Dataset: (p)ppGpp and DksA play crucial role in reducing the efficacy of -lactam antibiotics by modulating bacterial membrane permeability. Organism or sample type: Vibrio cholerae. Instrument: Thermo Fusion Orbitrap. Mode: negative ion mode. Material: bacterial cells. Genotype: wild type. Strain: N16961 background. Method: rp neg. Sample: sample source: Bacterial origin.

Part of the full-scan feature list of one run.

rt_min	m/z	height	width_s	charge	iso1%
9.74	617.0238	2.1e4	41	-	-
9.74	509.0235	1.9e4	57	-	-
9.74	471.0253	1.9e4	41	-	-
9.74	521.0230	1.9e4	46	-	-
9.74	576.9926	1.8e4	41	-	-
9.74	591.0085	1.8e4	41	-	-
9.74	556.9866	1.8e4	34	-	-
9.74	523.0196	1.8e4	43	-	-
9.74	580.9870	1.7e4	43	-	-
9.74	296.8905	1.7e4	45	-	-
9.74	645.0183	1.6e4	64	-	-
9.74	598.9960	1.6e4	61	-	-
9.74	536.9808	1.5e4	45	-	-
9.74	675.0264	1.5e4	43	-	-
9.74	549.0361	1.5e4	34	-	-
9.74	402.9808	1.5e4	34	-	-
9.74	644.9992	1.5e4	43	-	-
9.74	526.9766	1.5e4	29	-	-
9.74	391.8969	1.4e4	29	-	-
9.74	623.0331	1.4e4	18	-	-
9.74	527.0315	1.2e4	25	-	-
9.74	640.9859	1.2e4	30	-	-
9.77	596.9981	3.4e4	36	-	-
9.77	687.0074	3.0e4	41	-	-
9.77	649.0106	2.9e4	41	-	-
9.77	434.9873	2.9e4	41	-	-
9.77	701.0231	2.8e4	39	-	-
9.77	519.0073	2.8e4	45	-	-
9.77	571.0022	2.7e4	41	-	-
9.77	528.9917	2.7e4	45	-	-
9.77	499.0026	2.7e4	87	-	-
9.77	595.0386	2.7e4	45	-	-
9.77	506.9890	2.6e4	39	-	-
9.77	513.0176	2.6e4	78	-	-
9.77	422.9877	2.5e4	37	-	-
9.77	681.0167	2.5e4	45	-	-
9.77	536.9982	2.4e4	46	-	-
9.77	532.9859	2.4e4	39	-	-
9.77	477.0170	2.1e4	66	-	-
9.77	627.0450	2.1e4	36	-	-
9.77	588.8979	2.0e4	107	-	-
9.77	589.0294	2.0e4	36	-	-
9.77	510.8815	1.9e4	112	-	-
9.77	544.9861	1.8e4	36	-	-
9.77	625.0293	1.8e4	32	-	-
9.77	553.0287	1.8e4	34	-	-
9.77	661.0106	1.8e4	41	-	-
9.77	641.0238	1.7e4	25	-	-
9.77	699.0072	1.6e4	32	-	-
9.77	571.0387	1.6e4	25	-	-
9.77	672.9918	1.6e4	37	-	-
9.77	608.9989	1.5e4	30	-	-
9.77	582.8810	1.4e4	32	-	-
9.77	646.9954	1.4e4	37	-	-
9.77	631.0397	1.3e4	14	-	-
9.77	643.0025	1.3e4	9	-	-
9.77	709.0114	1.2e4	12	-	-
9.80	469.0093	3.4e4	36	-	-
9.80	520.9104	3.4e4	110	-	-
9.80	552.9918	3.2e4	41	-	-
9.80	564.9918	3.0e4	39	-	-
9.80	531.0073	3.0e4	45	-	-
9.80	521.0049	2.8e4	57	-	-
9.80	442.8941	2.8e4	112	-	-
9.80	533.0223	2.7e4	36	-	-
9.80	538.9957	2.5e4	54	-	-
9.80	444.9916	2.4e4	48	-	-
9.80	602.9890	2.2e4	34	-	-
9.80	539.0139	2.2e4	57	-	-
9.80	557.0048	2.2e4	53	-	-
9.80	715.0385	2.1e4	43	-	-
9.80	667.0013	2.1e4	36	-	-
9.80	607.0203	2.1e4	45	-	-
9.80	545.0239	1.9e4	78	-	-
9.80	659.0145	1.9e4	37	-	-
9.80	462.9824	1.8e4	34	-	-
9.80	581.0425	1.8e4	27	-	-
9.80	667.0207	1.8e4	43	-	-
9.80	570.9830	1.7e4	29	-	-
9.80	623.0144	1.7e4	14	-	-
9.80	713.0232	1.7e4	43	-	-
9.80	653.0050	1.6e4	39	-	-
9.80	682.9960	1.6e4	32	-	-
9.80	430.9284	1.5e4	55	-	-
9.80	603.0253	1.5e4	27	-	-
9.80	650.9901	1.5e4	37	-	-
9.80	693.0169	1.4e4	25	-	-
9.80	655.0398	1.3e4	11	-	-
9.83	551.0129	3.2e4	32	-	-
9.83	520.9857	2.9e4	41	-	-
9.83	501.0168	2.2e4	61	-	-
9.83	500.9794	2.0e4	39	-	-
9.83	573.0175	1.8e4	37	-	-
9.83	621.0357	1.8e4	32	-	-
9.83	614.9892	1.7e4	30	-	-
9.86	475.0001	3.4e4	32	-	-
9.86	160.8419	3.3e4	69	-	-
9.86	249.1531	2.9e4	9	-	-
9.86	571.0194	2.1e4	41	-	-
9.86	496.9853	1.6e4	36	-	-
